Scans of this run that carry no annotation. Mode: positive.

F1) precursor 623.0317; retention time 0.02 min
287.9434:5 289.9424:8 331.9484:14 351.9607:9 352.9406:5 393.9695:22 395.9651:5 413.9767:17 415.9742:15 455.9841:23 457.9763:8 475.9916:23 477.9892:44 478.9910:6 540.0063:96 541.0114:12 558.0178:41 623.0318:100

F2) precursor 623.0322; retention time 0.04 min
289.9438:6 331.9540:12 333.9477:5 351.9624:10 353.9521:6 373.9564:5 393.9686:26 413.9777:15 415.9726:15 455.9865:18 457.9839:7 475.9933:22 477.9905:39 540.0066:100 541.0066:13 558.0150:31 559.0218:5 623.0310:90

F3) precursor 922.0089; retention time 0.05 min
644.9995:3 677.9641:3 789.9324:3 790.0089:6 922.0129:100

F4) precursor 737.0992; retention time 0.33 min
114.0610:8 116.0653:28 117.0704:5 540.0018:5 621.8798:7 622.0316:100 623.0262:10

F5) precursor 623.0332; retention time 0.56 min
125.9884:6 289.9402:8 291.9368:8 331.9524:13 351.9585:9 353.9544:7 393.9693:24 413.9738:15 415.9731:14 455.9846:18 457.9827:7 475.9929:24 477.9891:48 478.9890:6 540.0049:100 541.0082:15 558.0170:34 623.0317:94

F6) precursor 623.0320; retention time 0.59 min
287.9494:7 289.9424:8 290.9296:5 331.9512:14 351.9600:8 373.9601:5 393.9690:25 413.9768:21 415.9735:18 455.9881:21 457.9837:8 475.9940:25 477.9881:43 478.9847:8 540.0070:100 541.0056:13 558.0182:36 623.0321:100

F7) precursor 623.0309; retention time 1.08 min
125.9863:5 289.9449:9 329.9559:5 331.9519:13 351.9590:11 393.9671:26 395.9659:6 413.9777:15 415.9717:15 455.9863:21 457.9818:5 475.9936:21 477.9880:39 540.0071:100 541.0110:13 558.0170:31 559.0244:5 623.0300:88

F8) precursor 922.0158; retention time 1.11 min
789.9131:3 790.0101:5 922.0151:100

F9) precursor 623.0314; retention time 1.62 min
269.9376:6 287.9435:6 289.9386:8 291.9359:7 331.9529:16 351.9580:12 353.9545:6 393.9724:21 413.9763:13 415.9702:17 455.9872:21 457.9825:7 475.9940:26 477.9896:40 540.0061:100 541.0052:12 558.0178:41 623.0338:96

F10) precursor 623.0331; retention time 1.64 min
269.9346:6 289.9410:8 290.9289:6 291.9409:7 331.9530:14 351.9609:12 393.9704:26 413.9790:17 415.9709:17 455.9855:21 457.9874:10 475.9934:23 477.9886:45 478.9897:7 540.0068:100 541.0085:9 558.0160:36 623.0333:98

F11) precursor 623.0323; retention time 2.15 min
289.9411:7 290.9258:6 291.9360:7 331.9529:12 351.9599:10 353.9561:7 393.9710:27 413.9745:14 415.9706:17 455.9886:22 457.9794:8 475.9944:25 477.9869:36 478.9862:7 540.0067:100 541.0101:14 558.0166:33 623.0326:97

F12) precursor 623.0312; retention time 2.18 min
289.9435:5 331.9483:13 333.9537:5 351.9594:9 353.9523:5 373.9650:5 393.9666:18 413.9762:14 415.9726:17 455.9868:19 457.9839:6 475.9947:20 477.9888:33 478.9841:5 540.0063:100 541.0076:12 558.0185:33 623.0322:89

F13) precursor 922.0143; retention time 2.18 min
267.1065:3 540.0063:4 789.9614:3 922.0187:100

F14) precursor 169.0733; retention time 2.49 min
115.0238:5 115.0493:23 116.0526:4 140.0483:5 142.0676:6 169.0723:100

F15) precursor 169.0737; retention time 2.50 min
98.9543:2 115.0492:16 116.0515:3 116.0655:2 141.0442:5 142.0533:5 169.0730:100

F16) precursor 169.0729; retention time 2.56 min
115.0483:14 116.0331:1 116.0508:1 140.0460:1 141.0509:1 142.0620:5 143.0672:1 167.0550:1 169.0733:100

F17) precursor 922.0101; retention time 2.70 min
218.0738:3 226.0303:4 301.0686:37 302.0760:7 303.0632:6 631.7592:3 660.9318:2 677.9398:3 922.0175:100

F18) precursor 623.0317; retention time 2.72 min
269.9344:5 289.9425:9 290.9261:5 331.9533:12 351.9578:9 393.9684:21 395.9691:5 413.9767:16 415.9733:16 455.9893:24 457.9840:7 475.9920:24 477.9938:41 478.9930:5 540.0059:100 541.0070:16 558.0177:33 623.0312:91

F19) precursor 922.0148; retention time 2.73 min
301.0633:24 302.0726:8 352.0983:3 585.1375:3 644.0060:3 660.2222:3 677.9847:3 706.7932:3 922.0124:100

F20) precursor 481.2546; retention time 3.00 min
141.0751:3 176.0787:3 226.0264:3 252.0291:3 256.0033:3 272.1433:3 320.1936:3 372.8300:3 387.7183:3 467.1408:4 481.2617:100

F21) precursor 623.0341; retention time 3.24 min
287.9454:6 289.9404:9 331.9546:12 333.9495:7 351.9538:8 353.9539:5 393.9702:26 413.9764:11 415.9713:16 455.9861:20 457.9876:9 475.9951:18 477.9881:37 478.9908:5 540.0048:100 541.0096:9 558.0201:32 623.0327:83

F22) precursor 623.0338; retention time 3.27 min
289.9389:7 291.9429:6 331.9533:13 351.9565:9 353.9507:6 393.9699:24 395.9651:6 413.9784:19 415.9746:15 455.9892:18 457.9833:8 475.9939:28 477.9898:45 478.9801:5 540.0062:100 541.0093:11 558.0178:34 623.0312:88

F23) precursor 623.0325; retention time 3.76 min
287.9483:7 289.9394:9 329.9602:6 331.9548:17 351.9562:12 353.9583:5 393.9670:21 413.9767:12 415.9688:14 455.9840:16 457.9771:5 475.9918:22 477.9893:47 540.0066:100 541.0081:11 558.0195:36 559.0207:5 623.0344:88

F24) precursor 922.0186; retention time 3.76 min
301.1334:5 491.1013:4 705.9598:4 779.3764:4 789.9796:4 922.0092:100

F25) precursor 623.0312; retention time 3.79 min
289.9411:7 329.9613:6 331.9531:11 351.9568:10 352.9425:6 353.9535:6 373.9661:6 393.9680:25 413.9762:13 415.9717:17 455.9846:19 457.9924:6 475.9927:21 477.9883:41 540.0061:100 541.0078:13 558.0159:34 623.0349:80

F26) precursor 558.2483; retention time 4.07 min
126.0471:2 208.0646:2 289.1234:2 303.0587:2 304.1049:2 434.2319:2 477.2144:2 522.2274:6 523.2343:2 541.2470:2 542.2094:3 558.2439:100

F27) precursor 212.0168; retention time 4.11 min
97.0590:5 102.9693:8 110.0105:6 122.0035:5 124.0190:6 135.0084:10 136.0113:7 137.0205:7 162.0296:8 165.9753:22 166.9649:5 167.9875:100 168.9799:7 169.9752:11 183.9774:5 185.0663:6 194.0099:29

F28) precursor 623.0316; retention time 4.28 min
287.9456:5 289.9402:6 331.9521:15 333.9490:5 351.9575:9 352.9460:5 353.9517:5 393.9704:21 413.9735:15 415.9691:14 455.9890:20 457.9838:7 475.9931:24 477.9863:37 540.0068:100 541.0059:13 558.0172:34 623.0350:94

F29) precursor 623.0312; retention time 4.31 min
269.9330:6 289.9388:9 290.9210:6 331.9546:15 351.9593:7 373.9651:6 393.9696:20 413.9734:13 415.9729:12 455.9865:21 457.9830:6 475.9914:25 477.9880:44 478.9849:6 540.0070:100 541.0082:11 558.0167:31 623.0314:99

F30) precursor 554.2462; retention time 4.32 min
148.0017:13 149.9925:6 230.0461:6 253.9873:10 500.2023:22 501.2220:11 516.1843:7 518.2225:52 519.2149:23 520.2363:13 520.2729:9 524.2548:7 536.1510:7 536.2445:37 537.2261:16 538.2391:12 552.2277:11 554.2396:100

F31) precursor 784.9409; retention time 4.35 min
147.9999:10 208.0602:18 337.2494:22 338.2576:7 413.2643:12 431.2717:8 462.2650:85 463.2693:29 464.2693:9 480.2773:14 498.2881:15 499.2953:9 502.2547:9 516.2987:36 520.2714:17 538.2785:100 539.2858:34 540.2849:12

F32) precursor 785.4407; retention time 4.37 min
148.0041:22 208.0626:30 337.2523:18 413.2731:12 462.2654:98 463.2716:38 464.2617:15 480.2836:18 484.2431:13 498.3012:17 502.2638:17 516.2662:17 516.3036:33 520.2737:22 521.2742:11 538.2145:18 538.2802:100 539.2860:35

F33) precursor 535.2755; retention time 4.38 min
148.0005:100 208.0626:65 213.1622:13 337.2520:48 338.2531:16 377.2467:11 395.2515:11 413.2624:78 431.2800:40 462.2667:75 463.2766:18 484.2531:91 500.2127:21 501.1969:10 502.2585:54 503.2612:9 518.2226:16 520.2625:24

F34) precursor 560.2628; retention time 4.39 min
194.1139:2 211.1489:2 211.9416:1 220.2031:1 265.1479:2 267.0374:2 337.2699:2 506.2185:3 518.1948:1 522.2136:3 523.2176:2 524.2017:2 524.2421:4 542.2525:2 557.2328:3 557.7596:2 558.2170:2 560.2610:100

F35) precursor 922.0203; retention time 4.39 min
134.9998:5 167.0348:5 294.1208:6 462.2996:5 560.2578:8 562.2451:5 671.6897:5 835.2133:5 922.0087:100

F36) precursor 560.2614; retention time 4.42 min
102.0496:6 318.1536:5 524.2362:8 558.2272:18 560.2612:100

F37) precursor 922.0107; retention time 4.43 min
234.0783:5 248.1409:5 542.2470:6 552.1934:4 560.2659:13 565.9708:5 922.0151:100

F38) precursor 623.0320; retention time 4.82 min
287.9445:9 289.9404:8 291.9300:6 331.9531:21 351.9570:9 352.9445:6 353.9481:9 393.9702:26 413.9759:16 415.9734:14 455.9866:22 457.9794:9 475.9957:27 477.9886:44 540.0062:100 541.0042:15 558.0186:33 623.0308:96

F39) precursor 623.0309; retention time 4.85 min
269.9356:6 289.9396:8 331.9520:15 333.9436:6 351.9574:10 393.9691:21 413.9756:20 415.9710:14 455.9847:19 457.9835:7 475.9916:22 477.9903:41 478.9905:6 539.9091:7 540.0063:100 541.0135:15 558.0224:34 623.0311:90

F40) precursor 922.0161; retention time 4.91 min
225.0320:5 565.9324:8 789.9400:5 922.0128:100

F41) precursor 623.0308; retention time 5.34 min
204.9707:6 269.9351:6 289.9411:7 331.9512:11 351.9568:9 353.9568:7 373.9627:6 393.9724:21 413.9708:13 415.9721:13 455.9859:20 475.9908:24 477.9837:34 478.9868:6 540.0063:100 541.0062:15 558.0168:34 623.0329:84

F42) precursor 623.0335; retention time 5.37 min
289.9436:7 290.9290:5 331.9547:10 351.9565:10 373.9636:6 393.9709:21 395.9673:6 413.9766:16 415.9735:15 455.9880:20 457.9815:6 475.9896:22 477.9900:39 478.9922:5 540.0075:100 541.0051:11 558.0182:35 623.0331:81

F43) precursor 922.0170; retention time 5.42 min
282.2692:7 376.9727:6 437.1978:10 528.9374:6 789.9866:6 922.0181:100

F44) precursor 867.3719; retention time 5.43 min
134.9923:6 380.9571:6 437.0936:6 437.1954:10 451.1098:6 453.1668:100 454.1659:18 455.1630:10 586.3181:10

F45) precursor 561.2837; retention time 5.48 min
142.9344:100 148.0011:27 160.9516:4 342.1712:4 441.3224:7 442.3448:4 459.3414:5 506.3253:6 526.2983:10 528.3019:15 561.2867:25

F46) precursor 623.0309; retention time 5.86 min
289.9419:7 290.9300:7 291.9391:5 331.9484:10 351.9607:12 353.9572:6 393.9660:22 395.9703:5 413.9721:13 415.9700:17 455.9890:20 457.9870:7 475.9953:19 477.9890:40 540.0050:100 541.0078:12 558.0146:35 623.0284:82

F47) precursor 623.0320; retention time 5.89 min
287.9457:6 289.9433:9 331.9529:12 333.9506:6 351.9587:11 353.9521:7 393.9690:34 413.9771:19 415.9691:16 455.9875:22 457.9875:6 475.9915:27 477.9914:42 540.0060:100 541.0063:11 558.0123:37 559.0226:6 623.0354:86

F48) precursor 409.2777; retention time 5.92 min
169.0706:5 241.0957:100 242.0534:5 242.0976:12 409.2778:70

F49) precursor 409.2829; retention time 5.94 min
241.0277:5 241.0958:100 242.0983:18 409.2790:50

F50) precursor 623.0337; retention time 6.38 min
125.9879:9 204.9720:8 289.9405:11 331.9513:22 351.9585:11 353.9543:9 373.9661:8 393.9682:41 413.9763:22 415.9675:16 455.9874:30 457.9810:11 475.9930:32 477.9897:52 540.0082:100 541.0073:16 558.0201:37 623.0314:49

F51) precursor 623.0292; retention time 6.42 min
289.9438:7 290.9198:8 291.9427:6 331.9570:8 351.9604:8 353.9591:7 391.9782:6 393.9653:19 413.9808:15 415.9728:15 455.9858:16 475.9993:19 477.9891:33 478.9758:7 540.0078:100 541.0078:11 558.0168:28 623.0327:99

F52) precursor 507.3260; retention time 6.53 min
104.1018:13 124.9948:4 155.0629:3 167.9710:4 175.0465:4 184.0715:22 231.0757:3 242.9343:4 243.1311:4 507.3288:100

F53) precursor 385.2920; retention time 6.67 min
97.0916:3 134.9913:3 231.1039:4 385.2889:100

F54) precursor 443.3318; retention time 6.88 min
134.9961:9 249.0579:5 409.1475:6 443.3318:100

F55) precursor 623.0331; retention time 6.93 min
287.9461:8 289.9459:10 290.9264:9 331.9535:15 353.9532:7 393.9651:24 413.9803:15 415.9663:18 455.9865:26 457.9846:6 475.9929:18 476.9941:7 477.9143:6 477.9903:29 540.0062:100 541.0119:13 558.0192:29 623.0292:88

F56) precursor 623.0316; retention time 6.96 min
269.9353:6 287.9448:8 289.9450:6 331.9510:16 351.9567:10 393.9236:8 393.9653:25 413.9764:15 415.9655:12 455.9872:18 457.9885:11 475.9967:30 477.9862:51 478.9808:6 540.0057:100 541.0086:16 558.0176:38 623.0305:72

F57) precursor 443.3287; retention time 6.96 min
124.9756:5 131.0786:5 184.0662:5 209.9973:5 263.1250:5 373.2379:5 443.3321:100

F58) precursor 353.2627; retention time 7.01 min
96.0489:5 124.9719:6 124.9988:27 134.9729:5 184.0435:17 184.0706:100 185.0741:8 189.1288:7 264.2663:38

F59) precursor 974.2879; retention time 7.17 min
114.0887:5 134.9916:7 242.9247:6 270.9792:5 321.0690:5 353.1836:5 353.2630:100 354.2194:5 354.2571:28 355.2502:5 531.2766:5 643.9177:5 644.0077:44 644.9305:6 645.0186:6

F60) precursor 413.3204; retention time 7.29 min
111.0181:3 173.1280:4 240.0794:4 327.0733:5 413.3203:100

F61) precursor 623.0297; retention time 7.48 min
125.9892:7 289.9409:6 291.9406:7 292.9277:7 331.9468:17 351.9569:13 354.9398:10 393.9662:24 413.9119:7 413.9752:14 415.9618:8 455.9894:17 475.9942:22 477.9892:42 540.0068:100 540.9994:13 558.0099:30 623.0329:81

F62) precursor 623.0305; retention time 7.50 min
204.9622:10 269.9322:9 289.9479:9 331.9518:20 351.9571:12 353.9586:9 393.9718:32 395.9615:9 413.9710:16 415.9743:19 455.9827:28 475.9910:28 477.9843:46 478.9819:8 540.0041:100 541.0150:15 558.0238:37 623.0298:91

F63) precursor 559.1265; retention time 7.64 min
203.0273:6 223.0425:5 225.0361:6 293.1429:5 325.0351:6 399.3153:5 557.3563:7 559.1234:100

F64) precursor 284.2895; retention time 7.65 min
102.0859:17 186.1895:5 228.2243:6 284.2900:100

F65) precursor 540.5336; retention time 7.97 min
102.0810:14 200.9485:40 230.2359:7 256.2632:100 257.2662:26 274.2675:37 275.2693:8 283.2594:42 284.2446:10 284.2928:37 285.2849:11 311.2950:79 312.1611:6 312.2902:13 313.2918:6 540.5276:50

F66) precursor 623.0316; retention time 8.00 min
204.9692:6 226.9467:6 289.9421:7 329.9568:6 331.9525:15 351.9516:9 353.9589:8 393.9709:24 413.9721:20 415.9725:16 455.9900:29 457.9859:9 475.9881:19 477.9813:34 540.0029:90 541.0082:9 558.0123:29 623.0331:100

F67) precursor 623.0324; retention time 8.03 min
216.9217:8 289.9450:8 291.9430:6 331.9549:11 393.9715:18 413.9768:16 415.9499:9 415.9749:9 455.9890:13 457.9765:10 475.9965:16 477.9867:25 540.0099:100 540.9684:9 541.0062:10 558.0161:38 559.0218:8 623.0338:73

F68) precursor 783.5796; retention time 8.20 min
146.9774:5 184.0714:100 378.9106:5 391.3203:7 393.2923:31 394.2959:12 413.2668:19 414.2676:6 486.2779:6

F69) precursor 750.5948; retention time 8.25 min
301.1404:13 413.2630:100 414.2682:28

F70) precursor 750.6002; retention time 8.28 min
158.9628:6 189.0160:5 301.1369:11 413.2617:100 414.2677:24 415.2698:9

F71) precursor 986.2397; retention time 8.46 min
107.0484:7 158.9619:9 200.9581:15 204.0591:8 217.0718:10 225.0433:10 226.9479:34 268.9929:8 294.9335:8 321.0609:8 336.9339:10 356.0376:9 359.0295:9 371.1216:8 514.7956:10 582.7300:9 582.8843:8 986.2380:100

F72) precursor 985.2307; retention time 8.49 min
135.0011:6 167.0279:5 167.0478:5 200.9421:11 225.0357:7 226.9500:21 294.9378:4 300.0732:5 301.0608:4 310.9253:4 359.0262:9 360.0295:4 360.3129:4 368.8781:4 410.8571:5 438.8570:5 983.2440:5 985.2342:100

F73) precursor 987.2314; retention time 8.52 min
135.0008:9 158.9648:9 200.9424:6 216.9263:5 226.9488:45 289.1470:5 294.9336:5 310.9149:6 337.8876:5 378.9064:10 384.3527:5 446.9017:7 514.8690:6 540.8908:5 567.2988:5 582.8560:5 985.2255:92 987.2274:100

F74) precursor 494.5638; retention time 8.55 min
176.0535:3 184.8873:6 216.8969:4 223.9151:4 232.9547:3 242.2744:3 242.8401:3 244.8561:4 252.8791:4 270.2754:3 270.3107:5 336.7601:3 354.8203:3 453.3277:3 491.3539:3 494.5650:100

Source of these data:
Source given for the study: animalia
Instrument: maXis
Preparation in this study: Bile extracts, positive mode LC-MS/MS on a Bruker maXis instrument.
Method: positive mode LC-MS/MS, maXis
Material: bile
Title: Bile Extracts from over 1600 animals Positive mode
